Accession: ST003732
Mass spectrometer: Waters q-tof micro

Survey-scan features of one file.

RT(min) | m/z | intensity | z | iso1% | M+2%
5.29 | 678.542 | 7.0e3 | 1 | 52 | 13
5.29 | 787.650 | 4.6e3 | - | - | -
5.29 | 852.642 | 4.3e3 | - | - | -
5.29 | 838.557 | 1.9e3 | - | - | -
5.30 | 823.628 | 1.0e4 | - | - | -
5.30 | 827.643 | 3.9e3 | - | - | -
5.30 | 841.568 | 2.1e3 | - | - | -
5.30 | 787.657 | 6.3e3 | - | - | -
5.30 | 834.539 | 2.0e3 | 1 | 67 | -
5.30 | 916.677 | 1.5e3 | - | - | -
5.30 | 563.532 | 1.4e3 | - | - | -
5.30 | 807.636 | 1.7e3 | - | - | -
5.30 | 789.003 | 1.6e3 | - | - | -
5.31 | 789.771 | 1.6e3 | - | - | -
5.31 | 788.680 | 7.4e3 | - | - | -
5.31 | 575.502 | 2.7e3 | - | - | -
5.31 | 793.572 | 1.7e3 | - | - | -
5.31 | 804.589 | 4.9e3 | 1 | 57 | -
5.31 | 852.578 | 4.4e3 | - | - | -
5.31 | 732.592 | 4.0e3 | 1 | 65 | -
5.31 | 733.549 | 2.2e3 | - | - | -
5.32 | 826.631 | 1.1e4 | 1 | 53 | 18
5.32 | 554.550 | 2.5e3 | 1 | 43 | -
5.32 | 337.274 | 2.2e3 | 1 | 28 | -
5.32 | 793.612 | 2.2e3 | - | - | -
5.32 | 774.625 | 1.6e3 | - | - | -
5.32 | 314.276 | 1.5e3 | - | - | -
5.32 | 679.431 | 4.7e3 | - | - | -
5.32 | 1192.902 | 1.7e3 | - | - | -
5.33 | 800.558 | 6.5e3 | 1 | 58 | 19
5.33 | 759.575 | 2.8e3 | - | - | -
5.33 | 780.572 | 2.1e3 | - | - | -
5.33 | 763.262 | 2.0e3 | 2 | 62 | -
5.33 | 891.672 | 1.9e3 | - | - | -
5.33 | 637.569 | 1.9e3 | - | - | -
5.33 | 1178.377 | 1.8e3 | 2 | 172 | -
5.33 | 794.585 | 2.8e3 | - | - | -
5.33 | 798.087 | 1.5e3 | - | - | -
5.33 | 623.365 | 1.4e3 | - | - | -
5.33 | 763.407 | 1.4e3 | 2 | 81 | -
5.33 | 184.074 | 1.1e4 | - | - | -
5.33 | 680.434 | 2.3e3 | - | - | -
5.33 | 601.515 | 1.9e3 | 1 | 54 | -
5.33 | 740.563 | 1.9e3 | - | - | -
5.33 | 576.506 | 1.6e3 | - | - | -
5.34 | 789.533 | 2.4e3 | - | - | -
5.34 | 740.551 | 1.6e3 | 1 | 52 | -
5.34 | 1191.397 | 2.9e3 | 2 | 138 | -
5.34 | 808.093 | 1.5e3 | - | - | -
5.34 | 758.598 | 3.4e3 | - | - | -
5.34 | 789.442 | 2.1e3 | - | - | -
5.34 | 788.358 | 1.4e3 | - | - | -
5.34 | 789.933 | 1.4e3 | - | - | -
5.35 | 789.140 | 8.6e3 | - | - | -
5.35 | 629.550 | 8.5e3 | 1 | 43 | 16
5.35 | 789.289 | 6.4e3 | 1 | 29 | -
5.35 | 811.098 | 1.8e3 | - | - | -
5.35 | 385.277 | 1.4e3 | - | - | -
5.35 | 790.083 | 1.7e3 | - | - | -
5.35 | 788.402 | 1.7e3 | - | - | -
5.35 | 601.518 | 1.6e3 | - | - | -
5.37 | 846.647 | 1.2e4 | 1 | 45 | -
5.37 | 878.591 | 1.1e4 | - | - | -
5.37 | 781.607 | 6.6e3 | - | - | -
5.37 | 827.662 | 2.3e3 | - | - | -
5.37 | 748.599 | 1.5e3 | - | - | -
5.38 | 813.608 | 2.6e3 | - | - | -
5.38 | 769.589 | 1.7e3 | - | - | -
5.38 | 895.574 | 1.6e3 | - | - | -
5.38 | 878.669 | 1.5e3 | - | - | -
5.38 | 850.650 | 2.7e3 | - | - | -
5.38 | 703.562 | 2.0e3 | - | - | -
5.38 | 848.671 | 2.0e3 | - | - | -
5.38 | 894.556 | 1.4e3 | - | - | -
5.38 | 833.651 | 7.9e3 | - | - | -
5.38 | 879.593 | 5.8e3 | - | - | -
5.38 | 814.548 | 2.4e3 | - | - | -
5.39 | 716.556 | 4.2e3 | 1 | 45 | -
5.39 | 807.629 | 5.9e3 | - | - | -
5.39 | 849.625 | 4.7e3 | - | - | -
5.39 | 842.573 | 1.4e3 | - | - | -
5.39 | 888.617 | 1.4e3 | - | - | -
5.39 | 852.586 | 9.5e3 | 1 | 58 | -
5.39 | 844.620 | 4.4e3 | 1 | 42 | -
5.39 | 801.673 | 1.7e3 | - | - | -
5.39 | 722.547 | 1.4e3 | - | - | -
5.40 | 904.604 | 5.6e3 | 1 | 48 | 24
5.40 | 818.656 | 2.2e3 | - | - | -
5.40 | 783.636 | 1.4e3 | - | - | -
5.40 | 848.621 | 6.1e3 | - | - | -
5.40 | 757.590 | 5.1e3 | - | - | -
5.40 | 874.674 | 3.3e3 | 1 | 58 | -
5.40 | 880.593 | 1.8e3 | - | - | -
5.40 | 930.614 | 1.6e3 | 1 | 53 | -
5.40 | 795.567 | 1.5e3 | - | - | -
5.40 | 752.574 | 1.4e3 | - | - | -
5.40 | 548.540 | 8.6e3 | 1 | 40 | 10
5.40 | 863.631 | 6.5e3 | - | - | -
5.40 | 792.641 | 4.6e3 | - | - | -
5.40 | 551.377 | 3.3e3 | 2 | 62 | -
